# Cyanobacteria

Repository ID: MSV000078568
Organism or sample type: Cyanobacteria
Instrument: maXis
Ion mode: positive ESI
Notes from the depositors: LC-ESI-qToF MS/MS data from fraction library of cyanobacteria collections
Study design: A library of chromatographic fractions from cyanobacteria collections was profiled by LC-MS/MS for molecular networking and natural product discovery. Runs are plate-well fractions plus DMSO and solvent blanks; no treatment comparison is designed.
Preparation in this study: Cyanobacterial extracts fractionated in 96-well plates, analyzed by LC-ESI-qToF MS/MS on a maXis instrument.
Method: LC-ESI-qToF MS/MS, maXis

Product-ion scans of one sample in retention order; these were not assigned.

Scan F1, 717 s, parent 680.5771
379.9174|12
439.2018|47
474.9309|10
495.2656|73
496.2684|38
551.3263|39
552.3301|11
553.3323|9
607.3927|16
608.3865|10
613.3461|14
638.1793|10
663.4545|100
664.4565|35

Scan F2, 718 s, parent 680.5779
158.9651|28
226.9498|20
439.2003|50
440.2049|20
474.9489|18
495.2645|100
551.3264|38
552.3283|20
607.3840|22
663.4536|89
664.4568|60
665.4603|23
677.5316|20
678.4868|21

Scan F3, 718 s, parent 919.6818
129.9888|12
226.9533|41
257.1003|100
258.1057|16
259.0786|14
430.9159|19
498.8968|11
536.2896|12
560.2283|18
677.3043|12
719.8557|14
917.1884|13
917.5800|17
919.6804|22

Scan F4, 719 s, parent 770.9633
108.0802|51
109.0822|14
158.9626|40
226.9502|100
265.9611|14
362.9262|28
430.9112|29
441.2573|15
498.8991|59
499.9001|14
566.8837|30
634.8781|36
702.8627|18
769.4625|31

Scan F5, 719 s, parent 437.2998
149.0191|54
155.0673|56
182.0300|59
216.9199|54
250.9933|56
297.1080|65
298.9906|52
317.2147|47
320.8650|53
371.1593|76
434.2897|96
435.0609|57
435.2175|54
435.2978|100

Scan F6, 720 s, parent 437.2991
111.0405|35
129.9832|33
172.1144|31
252.8823|32
346.4131|35
371.1563|61
371.2274|36
380.1098|32
416.1656|40
434.2356|36
434.2857|100
435.1585|35
435.2895|50
437.3020|38

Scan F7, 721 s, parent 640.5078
158.9633|86
229.1451|85
239.9603|68
271.1463|78
283.2592|100
326.9427|69
433.3777|75
501.9930|75
531.3273|78
554.3876|88
570.3306|80
637.3924|83
637.6038|68
638.5991|68

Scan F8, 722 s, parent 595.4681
126.0703|56
184.8895|69
226.9532|87
340.3519|56
430.9424|52
456.8437|51
470.2189|51
509.2727|59
525.2897|100
526.2846|78
558.5695|66
592.3773|62
593.3228|66
593.5140|62

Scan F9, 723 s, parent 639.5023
129.9834|31
158.9642|100
226.9540|84
227.9543|32
248.2148|40
283.2858|29
311.3133|30
326.3572|32
329.2503|29
331.2972|29
569.3157|88
598.9022|30
606.3959|34
607.3911|30

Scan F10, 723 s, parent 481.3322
101.0574|26
158.9751|33
166.0882|27
226.9450|28
240.2661|30
254.2835|26
255.0710|28
353.1949|27
441.3012|100
442.3084|40
466.5211|31
478.7118|28
479.2169|27
481.3269|35

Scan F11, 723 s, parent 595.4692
189.0533|33
226.9539|100
282.3159|55
320.8659|34
362.9224|83
485.7910|34
494.5981|34
525.2910|89
526.2963|39
527.3088|34
527.8253|35
562.3779|34
592.5570|47
593.3806|53

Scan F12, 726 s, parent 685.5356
150.1260|20
226.9458|20
226.9935|9
271.0893|10
311.2969|9
369.1678|9
454.3045|10
549.0967|10
566.8832|12
682.6776|13
682.8227|9
683.4338|100
683.5360|14
683.6353|9

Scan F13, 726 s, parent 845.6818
186.1910|9
201.0380|10
226.9505|31
421.2336|10
461.2305|22
475.2602|9
517.2611|45
518.1051|11
518.2629|22
588.4333|9
603.2933|100
604.3054|29
605.3082|10
843.6417|14

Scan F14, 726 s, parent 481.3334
122.0984|28
158.9585|26
226.9605|36
229.0910|29
231.0801|26
254.2852|25
293.1020|26
312.2163|24
416.2348|25
417.2423|26
441.2961|100
442.2965|59
478.3018|28
479.3182|31

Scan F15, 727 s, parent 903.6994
226.9517|100
362.9292|25
430.9099|27
565.2441|26
566.2421|38
623.2821|33
625.2685|25
634.8817|49
662.2891|28
702.8609|51
770.8516|28
885.5464|25
900.7061|29
901.5790|37

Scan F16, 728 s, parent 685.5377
150.1260|13
158.9648|7
270.9794|7
271.0973|7
271.1366|8
294.9411|8
297.0055|9
430.9496|8
537.9025|7
613.3190|8
617.3717|8
682.5627|7
683.4338|100
683.5604|12

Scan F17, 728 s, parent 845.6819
226.9522|38
253.0628|15
430.9083|14
462.2374|15
489.2646|13
517.2599|68
518.2598|66
535.2634|15
602.2865|25
603.2999|100
604.2973|67
605.3065|26
828.5570|12
843.6074|14

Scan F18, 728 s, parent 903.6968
158.9650|19
226.9502|100
294.9390|22
430.9146|23
503.2368|23
537.2505|21
538.2570|20
565.2593|20
566.2438|29
566.8847|32
622.2707|19
623.2790|20
634.8730|34
702.8620|32

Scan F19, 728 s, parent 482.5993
173.0373|34
174.9955|34
188.1184|47
195.1176|31
226.2475|32
226.9499|55
256.2925|37
259.0844|40
266.0945|34
310.3555|42
324.3574|37
441.2968|100
443.2993|47
469.9349|33

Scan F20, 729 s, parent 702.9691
158.9645|25
226.9504|68
265.9637|10
294.9380|7
306.2083|7
327.9079|7
362.9249|57
430.9151|100
431.0075|7
431.9151|14
498.9001|25
566.8859|19
634.8789|7
701.3923|16

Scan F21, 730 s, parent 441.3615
135.0016|39
227.9599|37
284.2978|41
295.1907|35
319.1069|33
371.1693|66
372.1654|42
376.2544|38
377.1826|37
409.2490|37
438.2418|45
438.7801|73
439.2391|70
439.2677|100

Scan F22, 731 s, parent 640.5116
130.1557|43
160.9682|37
226.9509|59
228.9525|42
283.2644|100
284.2743|39
504.9282|39
530.2228|39
556.3435|41
569.3151|61
570.3112|41
638.4017|50
638.6156|59
638.6802|48

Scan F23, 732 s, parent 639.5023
158.9624|100
226.1094|25
226.9495|28
231.0887|22
261.1378|23
281.2387|22
300.9652|44
311.2916|26
312.2930|31
363.9264|35
430.9074|28
502.9646|29
570.3135|22
637.4017|34

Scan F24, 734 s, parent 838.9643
135.0014|10
150.1387|10
158.9623|25
226.9534|100
362.9253|38
430.9154|24
566.8870|31
634.8733|27
702.8588|17
703.8643|13
771.4924|17
771.8444|13
772.4962|13
836.7985|10

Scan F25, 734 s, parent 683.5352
165.0073|56
175.9575|58
205.1070|56
219.1707|55
226.9550|97
308.8985|51
312.2898|54
391.2431|52
447.9022|65
597.3272|79
613.3423|100
614.3323|74
616.3923|51
622.4047|54

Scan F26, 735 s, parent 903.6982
226.9505|89
503.2447|45
537.2496|28
538.2572|80
539.2534|26
565.2442|100
566.2499|29
607.2580|41
623.2895|32
625.2656|65
626.2664|50
702.8600|34
770.8531|38
901.5748|33

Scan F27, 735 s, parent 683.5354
165.0838|82
226.9505|77
313.1975|71
373.8040|68
412.3336|72
423.1766|69
445.9906|80
496.2751|89
546.4875|71
598.3231|100
601.2252|74
666.1753|69
681.2727|78
681.3722|78

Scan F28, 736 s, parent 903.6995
226.9513|44
503.2391|36
537.2471|37
538.2542|74
539.2573|27
565.2421|58
566.2474|24
607.2524|22
625.2632|100
626.2654|42
634.8707|24
770.8475|29
885.5461|28
901.5771|23

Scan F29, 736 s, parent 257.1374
82.0640|62
116.8428|73
178.0087|58
186.0980|68
189.0988|58
197.1429|70
212.1296|100
213.0156|63
213.1318|83
216.1317|67
224.1354|75
239.1494|78
255.1586|63
255.1950|78

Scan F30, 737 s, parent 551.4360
188.1013|43
199.1019|56
226.9517|70
254.2820|97
257.0981|47
282.3157|56
282.9494|48
296.3245|59
481.2608|100
515.3068|43
548.5902|85
548.6226|49
549.3540|47
549.7756|65
